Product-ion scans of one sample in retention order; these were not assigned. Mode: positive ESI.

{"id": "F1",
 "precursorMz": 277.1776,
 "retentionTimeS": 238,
 "mz_values": [131.045, 135.103, 136.047, 153.032, 173.061, 175.039, 192.067, 195.916, 201.166, 206.056, 207.037, 217.938, 219.147, 219.174, 227.059, 228.069, 229.990, 231.930, 233.070, 234.954, 242.999, 243.100, 248.136, 249.034, 252.060, 252.958, 254.944, 257.063, 257.965, 259.097, 259.948, 261.044, 261.110, 262.114, 263.079, 277.177],
 "intensity_values": [49, 64, 75, 72, 93, 59, 98, 46, 52, 64, 62, 57, 28, 188, 70, 52, 62, 67, 52, 214, 64, 482, 70, 28, 75, 34, 41, 98, 165, 67, 64, 90, 88, 54, 93, 1000]}

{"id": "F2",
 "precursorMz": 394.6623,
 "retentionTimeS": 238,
 "mz_values": [87.004, 97.061, 105.017, 116.983, 172.088, 192.083, 206.095, 209.104, 213.061, 214.160, 222.082, 227.097, 228.113, 229.113, 230.133, 231.925, 233.071, 235.094, 238.115, 238.147, 240.104, 242.103, 253.075, 261.132, 270.136, 277.124, 278.906, 279.143, 288.147, 290.962, 291.157, 299.184, 322.139, 329.110, 371.067, 392.288],
 "intensity_values": [95, 109, 101, 130, 92, 98, 118, 161, 118, 124, 95, 118, 133, 179, 109, 95, 150, 130, 104, 121, 101, 95, 104, 95, 444, 107, 118, 1000, 257, 104, 92, 104, 184, 121, 118, 115]}

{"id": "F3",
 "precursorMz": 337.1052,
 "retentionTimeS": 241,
 "mz_values": [84.959, 119.050, 127.034, 138.010, 145.014, 177.010, 177.054, 177.123, 179.144, 190.062, 194.128, 201.053, 217.074, 226.048, 229.084, 235.822, 236.986, 237.072, 257.053, 261.092, 265.047, 265.196, 273.143, 276.913, 292.903, 294.920, 296.096, 297.087, 298.104, 303.116, 305.373, 313.929, 318.069, 321.132, 333.078, 337.102],
 "intensity_values": [35, 28, 29, 30, 23, 23, 27, 38, 21, 25, 24, 24, 42, 35, 25, 40, 30, 32, 23, 30, 43, 30, 23, 51, 42, 48, 49, 32, 27, 29, 30, 24, 28, 27, 27, 1000]}

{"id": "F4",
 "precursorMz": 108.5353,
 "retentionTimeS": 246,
 "mz_values": [89.505, 95.011, 96.011, 98.510, 99.947],
 "intensity_values": [69, 75, 112, 1000, 51]}

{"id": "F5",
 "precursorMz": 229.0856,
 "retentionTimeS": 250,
 "mz_values": [86.098, 112.073, 118.943, 141.095, 141.111, 142.181, 154.089, 158.072, 159.045, 161.054, 169.080, 172.042, 175.038, 176.042, 185.060, 186.054, 187.042, 194.995, 195.050, 196.008, 197.045, 200.044, 200.106, 200.163, 201.053, 201.077, 204.980, 208.064, 211.079, 212.073, 213.054, 213.088, 214.064, 215.055, 216.059, 229.085],
 "intensity_values": [17, 12, 12, 19, 12, 12, 18, 12, 53, 29, 19, 13, 154, 32, 51, 14, 45, 14, 13, 15, 15, 23, 12, 14, 23, 22, 14, 36, 19, 17, 44, 14, 120, 12, 22, 1000]}

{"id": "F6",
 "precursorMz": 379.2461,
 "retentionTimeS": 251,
 "mz_values": [128.063, 160.080, 161.058, 165.109, 166.997, 183.113, 187.042, 210.048, 219.033, 220.094, 235.073, 237.108, 237.181, 267.148, 271.049, 275.022, 277.180, 280.150, 290.816, 291.092, 293.155, 293.743, 296.924, 308.908, 309.071, 318.094, 318.186, 319.225, 321.115, 329.892, 336.041, 343.119, 350.373, 354.885, 373.190, 379.244],
 "intensity_values": [40, 56, 65, 65, 40, 43, 74, 47, 63, 54, 72, 40, 97, 61, 49, 61, 218, 61, 43, 43, 54, 54, 40, 52, 49, 40, 43, 45, 45, 70, 61, 40, 74, 43, 40, 1000]}

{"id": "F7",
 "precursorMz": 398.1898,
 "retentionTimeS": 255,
 "mz_values": [85.028, 138.053, 147.045, 160.125, 168.054, 173.079, 190.067, 215.096, 219.130, 229.127, 242.092, 253.986, 262.049, 271.972, 273.082, 298.035, 302.151, 302.839, 316.950, 320.136, 340.674, 354.131, 359.844, 360.182, 360.681, 361.201, 365.969, 368.113, 376.076, 382.161, 383.088, 389.182, 389.680, 390.687, 394.082, 398.191],
 "intensity_values": [41, 44, 41, 48, 44, 43, 49, 41, 46, 43, 68, 48, 54, 44, 43, 46, 53, 48, 63, 43, 61, 89, 48, 46, 49, 73, 43, 68, 43, 41, 43, 135, 145, 61, 41, 1000]}

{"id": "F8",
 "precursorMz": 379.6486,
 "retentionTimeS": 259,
 "mz_values": [81.033, 89.024, 95.051, 98.976, 116.984, 131.084, 133.102, 134.996, 145.101, 157.103, 158.995, 177.005, 179.019, 189.011, 189.046, 195.018, 213.105, 219.011, 237.132, 265.103, 277.174, 285.127, 294.125, 299.122, 307.119, 308.109, 316.125, 317.127, 325.128, 329.118, 335.187, 336.763, 338.125, 347.125, 354.149, 368.143],
 "intensity_values": [47, 42, 54, 96, 71, 36, 39, 41, 85, 58, 248, 299, 39, 38, 33, 112, 36, 64, 49, 50, 48, 59, 49, 58, 337, 37, 327, 32, 293, 42, 36, 37, 149, 1000, 44, 36]}

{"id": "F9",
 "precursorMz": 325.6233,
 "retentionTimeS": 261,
 "mz_values": [133.005, 133.062, 145.102, 156.976, 167.091, 173.099, 183.076, 192.089, 207.088, 213.085, 215.026, 215.059, 219.070, 220.087, 222.075, 227.081, 229.079, 238.071, 238.094, 242.086, 253.087, 265.080, 267.103, 268.098, 269.107, 271.096, 281.077, 281.922, 282.092, 284.091, 285.105, 291.098, 292.098, 294.105, 296.779, 303.108],
 "intensity_values": [166, 242, 166, 179, 188, 233, 206, 251, 242, 166, 224, 188, 179, 292, 377, 363, 395, 188, 314, 188, 211, 170, 161, 166, 206, 166, 229, 161, 502, 305, 202, 1000, 175, 193, 161, 220]}

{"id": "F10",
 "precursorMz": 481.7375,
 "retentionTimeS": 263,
 "mz_values": [121.060, 145.033, 151.069, 157.064, 161.061, 175.040, 192.082, 219.069, 230.087, 266.202, 271.148, 279.062, 280.143, 281.118, 296.114, 315.826, 318.127, 328.675, 348.164, 352.889, 354.653, 375.692, 412.223, 427.303, 443.061, 452.742, 453.345, 454.033, 458.696, 467.739, 469.202, 473.223, 479.096, 479.549, 480.153, 481.737],
 "intensity_values": [41, 39, 41, 40, 48, 40, 40, 43, 58, 39, 48, 61, 40, 41, 65, 43, 39, 39, 52, 43, 61, 40, 46, 43, 41, 46, 63, 45, 44, 79, 52, 58, 43, 65, 41, 1000]}

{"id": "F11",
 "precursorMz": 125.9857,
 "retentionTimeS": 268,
 "mz_values": [84.960, 88.951, 102.015, 121.000, 125.986],
 "intensity_values": [1000, 105, 89, 72, 161]}

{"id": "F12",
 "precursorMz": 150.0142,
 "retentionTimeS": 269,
 "mz_values": [95.048, 122.016, 126.995, 128.019, 128.951, 146.027, 148.016, 150.015],
 "intensity_values": [114, 94, 122, 169, 110, 82, 118, 1000]}

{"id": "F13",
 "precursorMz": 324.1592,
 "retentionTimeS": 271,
 "mz_values": [84.958, 95.049, 105.033, 105.099, 106.035, 116.057, 122.940, 148.073, 149.078, 153.092, 160.075, 185.097, 202.124, 206.111, 208.255, 217.005, 218.978, 225.121, 239.036, 247.081, 251.935, 252.037, 255.020, 264.083, 265.166, 266.098, 270.920, 281.085, 290.094, 294.087, 294.115, 298.995, 299.906, 308.160, 322.085, 324.155],
 "intensity_values": [39, 43, 895, 49, 180, 39, 42, 70, 42, 37, 58, 85, 120, 58, 39, 42, 37, 52, 39, 51, 45, 37, 51, 42, 42, 46, 48, 73, 42, 49, 45, 57, 51, 45, 43, 1000]}

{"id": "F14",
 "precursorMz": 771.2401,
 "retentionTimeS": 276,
 "mz_values": [81.075, 189.052, 221.038, 221.069, 222.042, 245.080, 265.084, 267.062, 268.063, 282.769, 283.095, 284.100, 285.032, 285.072, 286.075, 301.104, 302.098, 303.031, 308.089, 336.150, 337.052, 473.172, 511.036, 511.139, 512.141, 513.148, 527.064, 527.099, 527.168, 527.328, 528.121, 528.169, 529.174, 581.292, 614.232, 654.913],
 "intensity_values": [33, 32, 29, 31, 39, 57, 58, 1000, 124, 31, 683, 73, 35, 300, 47, 259, 31, 31, 26, 31, 36, 27, 30, 216, 71, 34, 39, 46, 538, 34, 38, 129, 28, 28, 39, 29]}

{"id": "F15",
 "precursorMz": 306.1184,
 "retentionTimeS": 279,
 "mz_values": [98.069, 117.042, 117.075, 163.024, 171.937, 176.058, 179.044, 180.043, 182.091, 187.073, 189.046, 206.092, 208.077, 214.115, 216.187, 217.102, 220.085, 221.089, 222.062, 238.105, 239.090, 243.099, 244.079, 247.113, 252.102, 263.070, 264.056, 267.064, 273.063, 277.071, 282.062, 282.124, 283.099, 284.104, 291.060, 303.096],
 "intensity_values": [156, 165, 165, 197, 165, 165, 165, 147, 156, 147, 395, 151, 142, 142, 179, 202, 179, 243, 179, 202, 170, 248, 147, 243, 151, 147, 1000, 578, 229, 161, 229, 179, 647, 252, 147, 174]}

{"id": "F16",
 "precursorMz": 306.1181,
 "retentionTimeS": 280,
 "mz_values": [83.087, 100.995, 135.084, 144.980, 151.068, 161.057, 181.092, 182.053, 189.051, 201.134, 207.065, 209.064, 214.063, 217.123, 224.095, 229.051, 234.089, 238.108, 239.097, 245.076, 252.101, 259.090, 264.057, 267.065, 268.068, 274.045, 282.072, 282.093, 283.105, 285.074, 285.097, 289.052, 291.073, 294.063, 295.070, 295.118],
 "intensity_values": [116, 167, 138, 149, 167, 185, 250, 116, 214, 120, 185, 149, 181, 221, 214, 214, 116, 214, 254, 308, 290, 167, 156, 1000, 156, 120, 149, 120, 493, 177, 185, 145, 391, 116, 138, 120]}

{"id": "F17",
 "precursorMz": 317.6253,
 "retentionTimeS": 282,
 "mz_values": [83.084, 97.989, 146.072, 150.061, 160.031, 177.091, 179.074, 181.101, 194.018, 195.069, 200.099, 201.997, 202.081, 212.100, 215.097, 216.056, 222.092, 229.100, 229.117, 238.105, 239.091, 243.097, 252.101, 253.088, 256.141, 260.095, 261.112, 269.101, 274.101, 276.111, 277.126, 282.090, 283.103, 286.105, 295.113, 298.067],
 "intensity_values": [138, 132, 121, 163, 115, 121, 143, 177, 112, 171, 118, 132, 197, 166, 143, 160, 146, 180, 135, 621, 138, 435, 438, 129, 135, 118, 188, 160, 317, 124, 121, 146, 1000, 141, 517, 163]}

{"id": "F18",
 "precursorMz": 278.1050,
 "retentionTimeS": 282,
 "mz_values": [85.065, 96.054, 113.057, 120.046, 121.034, 122.030, 131.083, 151.883, 166.048, 166.114, 166.999, 167.055, 170.965, 173.061, 183.905, 187.046, 203.066, 206.986, 213.923, 228.065, 229.921, 234.966, 236.941, 239.136, 246.072, 251.081, 253.961, 254.028, 258.926, 259.093, 264.920, 266.953, 276.166, 278.104],
 "intensity_values": [99, 99, 170, 126, 85, 188, 94, 54, 1000, 157, 85, 247, 85, 99, 81, 135, 90, 76, 90, 90, 99, 161, 139, 103, 94, 90, 117, 76, 103, 99, 135, 166, 103, 731]}

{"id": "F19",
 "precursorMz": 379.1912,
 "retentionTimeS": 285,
 "mz_values": [95.010, 159.008, 161.003, 379.192],
 "intensity_values": [97, 1000, 30, 227]}

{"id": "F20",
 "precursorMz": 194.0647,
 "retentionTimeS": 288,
 "mz_values": [118.037, 119.040, 135.044, 143.010, 143.027, 144.035, 152.028, 153.041, 159.040, 161.037, 161.816, 162.018, 162.043, 162.081, 163.070, 165.961, 170.045, 171.048, 173.054, 174.048, 175.042, 178.963, 179.047, 180.054],
 "intensity_values": [59, 118, 156, 107, 218, 125, 97, 97, 55, 76, 100, 107, 232, 121, 97, 118, 481, 1000, 83, 97, 346, 107, 69, 578]}

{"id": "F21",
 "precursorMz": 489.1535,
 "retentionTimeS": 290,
 "mz_values": [123.079, 135.115, 145.067, 160.988, 161.058, 162.136, 163.040, 169.099, 175.039, 176.039, 187.040, 201.092, 205.121, 215.111, 217.124, 223.115, 227.069, 241.084, 243.100, 267.104, 285.110, 286.116, 291.105, 339.156, 367.180, 368.198, 383.188, 409.200, 411.186, 425.196, 426.192, 427.200, 427.232, 471.134, 471.199, 472.193],
 "intensity_values": [55, 60, 70, 54, 267, 60, 55, 71, 180, 57, 156, 93, 81, 67, 80, 65, 64, 195, 170, 328, 594, 222, 110, 62, 113, 108, 109, 108, 60, 339, 67, 100, 172, 65, 1000, 214]}

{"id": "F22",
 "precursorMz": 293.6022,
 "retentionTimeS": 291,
 "mz_values": [112.955, 129.068, 136.981, 146.059, 167.070, 169.095, 176.947, 177.077, 180.063, 185.054, 188.155, 189.057, 197.019, 206.073, 206.091, 207.093, 215.086, 220.079, 220.114, 221.082, 228.103, 229.080, 232.774, 236.883, 251.090, 251.912, 254.084, 255.054, 268.099, 269.098, 270.096, 273.101, 282.064, 282.094, 285.067, 291.095],
 "intensity_values": [107, 87, 117, 107, 80, 84, 80, 80, 114, 157, 84, 141, 84, 97, 90, 104, 107, 110, 100, 100, 151, 107, 100, 100, 90, 97, 207, 117, 114, 144, 84, 107, 217, 1000, 157, 167]}

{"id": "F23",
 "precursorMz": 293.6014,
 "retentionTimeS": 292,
 "mz_values": [81.032, 84.958, 88.961, 95.013, 113.960, 124.043, 148.088, 153.078, 156.001, 173.027, 174.095, 176.011, 181.805, 183.058, 184.068, 185.053, 187.104, 197.097, 198.070, 203.058, 213.080, 216.084, 229.087, 234.953, 239.072, 241.066, 246.102, 249.128, 251.012, 251.068, 269.079, 273.097, 282.093, 285.071, 287.083, 290.067],
 "intensity_values": [250, 250, 232, 241, 214, 268, 277, 357, 268, 277, 232, 205, 375, 366, 286, 250, 241, 223, 303, 268, 214, 223, 1000, 277, 214, 322, 232, 214, 214, 348, 339, 357, 402, 250, 241, 259]}

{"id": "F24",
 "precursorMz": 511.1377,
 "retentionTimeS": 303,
 "mz_values": [81.033, 120.041, 125.097, 134.067, 156.093, 159.090, 164.067, 177.058, 183.063, 198.078, 201.085, 213.059, 223.043, 250.114, 256.092, 258.036, 273.104, 281.075, 282.147, 302.199, 353.082, 357.017, 367.975, 370.382, 424.694, 437.198, 444.039, 446.694, 462.922, 464.923, 496.221, 508.651, 509.169, 509.220, 509.267, 511.137],
 "intensity_values": [38, 41, 38, 93, 38, 45, 38, 49, 37, 37, 37, 41, 42, 48, 45, 44, 52, 62, 37, 41, 41, 38, 40, 37, 40, 45, 41, 37, 54, 45, 38, 48, 90, 72, 48, 1000]}

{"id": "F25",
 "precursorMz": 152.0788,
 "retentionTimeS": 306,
 "mz_values": [113.965, 114.035, 120.056, 121.058, 128.104, 129.062, 132.045, 133.060, 134.063, 138.021, 138.069, 141.073, 143.973, 146.030, 152.075],
 "intensity_values": [128, 255, 315, 289, 87, 846, 181, 201, 235, 262, 1000, 154, 154, 114, 228]}

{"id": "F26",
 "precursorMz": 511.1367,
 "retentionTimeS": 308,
 "mz_values": [142.079, 193.083, 195.036, 250.185, 251.082, 251.185, 272.887, 273.151, 281.067, 283.094, 297.146, 304.132, 307.037, 325.136, 328.403, 333.169, 341.086, 356.994, 367.041, 370.883, 377.986, 387.188, 395.221, 412.192, 415.958, 446.855, 451.083, 464.174, 469.388, 471.663, 475.191, 476.078, 481.813, 500.442, 509.204, 511.135],
 "intensity_values": [44, 41, 43, 52, 52, 57, 44, 47, 49, 355, 62, 47, 46, 44, 51, 58, 44, 47, 54, 55, 44, 46, 51, 58, 68, 58, 47, 44, 43, 43, 46, 71, 46, 44, 66, 1000]}

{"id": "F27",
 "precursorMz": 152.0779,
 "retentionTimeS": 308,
 "mz_values": [93.070, 99.033, 128.017, 129.061, 134.058, 134.948, 134.996, 140.049, 141.035, 146.033, 150.076, 152.079],
 "intensity_values": [338, 324, 216, 648, 243, 243, 527, 351, 338, 230, 554, 1000]}

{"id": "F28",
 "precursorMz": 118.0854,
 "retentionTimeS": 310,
 "mz_values": [96.992, 118.086],
 "intensity_values": [53, 1000]}

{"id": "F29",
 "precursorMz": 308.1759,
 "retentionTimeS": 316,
 "mz_values": [83.049, 99.988, 116.048, 131.002, 134.059, 135.061, 144.088, 159.112, 169.082, 175.125, 184.086, 187.090, 192.178, 193.009, 196.058, 201.105, 203.018, 219.022, 221.031, 221.098, 224.083, 240.928, 243.995, 244.096, 245.144, 249.108, 261.000, 261.066, 266.079, 272.142, 275.072, 279.089, 284.083, 284.995, 287.298, 308.178],
 "intensity_values": [73, 61, 70, 83, 1000, 85, 131, 80, 73, 90, 53, 70, 66, 66, 73, 143, 68, 63, 56, 90, 85, 56, 56, 61, 66, 75, 66, 70, 104, 58, 70, 73, 68, 80, 63, 542]}

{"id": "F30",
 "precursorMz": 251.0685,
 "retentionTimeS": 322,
 "mz_values": [84.989, 105.031, 163.016, 189.167, 193.001, 203.941, 206.057, 213.048, 214.953, 217.937, 218.065, 226.101, 227.950, 229.082, 229.101, 230.092, 234.940, 238.106, 239.091, 241.082, 248.937, 249.053, 251.070],
 "intensity_values": [39, 40, 48, 22, 36, 36, 27, 43, 34, 30, 37, 52, 39, 24, 57, 37, 37, 27, 39, 73, 45, 33, 1000]}

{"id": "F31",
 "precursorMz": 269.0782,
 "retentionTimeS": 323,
 "mz_values": [129.048, 130.073, 135.108, 168.024, 168.055, 172.088, 186.066, 189.008, 194.095, 211.069, 213.052, 217.018, 223.063, 226.103, 229.091, 248.045, 249.054, 249.150, 250.152, 251.062, 252.068, 253.013, 253.095, 254.071, 257.059, 258.092, 260.070, 266.065, 266.280, 267.072, 269.082],
 "intensity_values": [191, 168, 173, 173, 185, 162, 173, 208, 220, 225, 549, 197, 191, 208, 746, 173, 168, 162, 225, 1000, 162, 150, 162, 168, 179, 231, 382, 636, 301, 225, 543]}

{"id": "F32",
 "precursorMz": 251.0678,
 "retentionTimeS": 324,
 "mz_values": [232.104, 251.067],
 "intensity_values": [5, 1000]}

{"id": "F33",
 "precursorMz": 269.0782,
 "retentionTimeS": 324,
 "mz_values": [131.090, 158.049, 166.067, 168.035, 169.061, 175.084, 185.051, 196.082, 196.113, 199.036, 209.152, 210.121, 211.073, 213.050, 216.057, 223.996, 227.071, 229.085, 230.091, 233.089, 242.115, 245.039, 246.057, 248.051, 249.055, 251.067, 252.028, 252.068, 258.085, 260.076, 266.028, 266.072, 267.061, 267.087, 269.081],
 "intensity_values": [238, 213, 144, 175, 150, 150, 175, 219, 175, 250, 144, 137, 337, 306, 200, 137, 206, 694, 506, 144, 194, 137, 162, 137, 331, 981, 156, 356, 400, 350, 181, 719, 150, 325, 1000]}

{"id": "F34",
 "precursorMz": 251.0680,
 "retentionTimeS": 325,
 "mz_values": [139.031, 251.068],
 "intensity_values": [5, 1000]}

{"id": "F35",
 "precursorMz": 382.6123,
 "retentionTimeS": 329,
 "mz_values": [155.085, 170.041, 175.038, 183.081, 187.039, 211.074, 213.053, 229.086, 230.088, 248.060, 257.065, 266.071, 267.035, 267.069, 275.076, 276.074, 285.044, 303.053, 304.060, 321.067, 362.098, 371.105, 371.324, 372.106, 380.108, 381.111],
 "intensity_values": [32, 31, 69, 32, 36, 73, 28, 206, 42, 38, 259, 633, 22, 31, 315, 23, 71, 242, 37, 36, 124, 1000, 34, 69, 372, 31]}

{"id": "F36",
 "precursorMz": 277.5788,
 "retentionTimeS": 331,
 "mz_values": [129.066, 155.089, 159.044, 161.033, 165.065, 170.041, 173.101, 175.013, 175.041, 183.083, 189.049, 197.054, 206.077, 211.078, 212.083, 213.052, 214.059, 228.047, 229.084, 234.948, 234.997, 239.040, 249.075, 257.067, 257.994, 258.082, 261.015, 265.043, 266.034, 266.069, 266.251, 266.805, 267.079, 268.069, 269.902, 275.076],
 "intensity_values": [36, 26, 35, 38, 32, 22, 22, 36, 71, 40, 27, 23, 22, 101, 47, 48, 29, 39, 147, 29, 26, 24, 27, 371, 26, 30, 29, 37, 36, 805, 29, 24, 53, 27, 23, 1000]}

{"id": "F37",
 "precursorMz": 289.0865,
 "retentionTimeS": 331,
 "mz_values": [153.067, 161.036, 165.067, 170.043, 175.038, 179.045, 183.077, 187.038, 211.074, 213.056, 227.071, 229.085, 230.088, 238.968, 248.060, 251.067, 257.062, 258.071, 266.069, 266.298, 266.743, 267.026, 267.071, 268.061, 269.076, 273.051, 275.075, 276.079, 276.184, 278.081, 281.028, 284.106, 284.921, 285.045, 287.088],
 "intensity_values": [25, 56, 62, 26, 78, 29, 26, 30, 37, 32, 20, 333, 75, 22, 31, 236, 205, 26, 998, 29, 30, 27, 120, 21, 40, 31, 1000, 107, 23, 35, 26, 21, 20, 102, 58]}

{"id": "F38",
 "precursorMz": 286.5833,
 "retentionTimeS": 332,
 "mz_values": [128.059, 147.039, 153.107, 165.066, 168.065, 170.037, 173.054, 175.037, 183.079, 189.058, 201.093, 211.076, 213.049, 219.111, 221.083, 227.052, 229.085, 242.068, 247.083, 248.165, 251.023, 257.039, 257.067, 257.172, 257.252, 265.063, 266.071, 273.031, 273.071, 274.062, 274.788, 275.077, 278.090, 280.955, 281.040, 284.078],
 "intensity_values": [61, 34, 33, 61, 30, 34, 32, 101, 74, 53, 42, 56, 42, 42, 36, 33, 281, 34, 44, 32, 35, 45, 148, 36, 45, 56, 979, 38, 98, 75, 34, 1000, 57, 37, 32, 122]}

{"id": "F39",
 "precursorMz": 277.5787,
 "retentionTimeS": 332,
 "mz_values": [117.997, 132.021, 161.032, 162.933, 167.084, 173.058, 189.051, 193.050, 216.981, 219.135, 221.081, 223.025, 224.057, 229.085, 234.952, 247.916, 252.958, 253.958, 255.088, 256.096, 257.227, 259.027, 264.086, 265.135, 266.040, 266.070, 266.295, 266.327, 268.071, 269.722, 275.075, 276.063],
 "intensity_values": [67, 62, 62, 65, 53, 62, 65, 134, 101, 77, 67, 60, 70, 98, 65, 60, 117, 77, 67, 55, 84, 72, 65, 72, 77, 868, 77, 55, 77, 60, 1000, 77]}

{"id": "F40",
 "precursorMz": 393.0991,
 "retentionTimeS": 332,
 "mz_values": [183.082, 187.044, 203.034, 211.081, 213.056, 214.058, 215.069, 227.070, 229.084, 241.051, 242.050, 245.069, 255.064, 257.081, 271.096, 296.287, 297.052, 297.111, 298.118, 299.116, 312.139, 313.144, 314.149, 351.115, 352.124, 371.105, 391.246, 393.101],
 "intensity_values": [28, 24, 44, 22, 62, 27, 39, 50, 48, 182, 23, 32, 105, 119, 65, 22, 38, 1000, 180, 47, 81, 228, 55, 30, 25, 32, 122, 641]}

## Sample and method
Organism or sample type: Citrus sinensis
MS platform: maXis 4G
Preparation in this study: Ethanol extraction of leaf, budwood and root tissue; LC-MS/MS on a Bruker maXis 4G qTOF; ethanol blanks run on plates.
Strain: Hamlin scion
Extract: ethanol
Material: Roots
Data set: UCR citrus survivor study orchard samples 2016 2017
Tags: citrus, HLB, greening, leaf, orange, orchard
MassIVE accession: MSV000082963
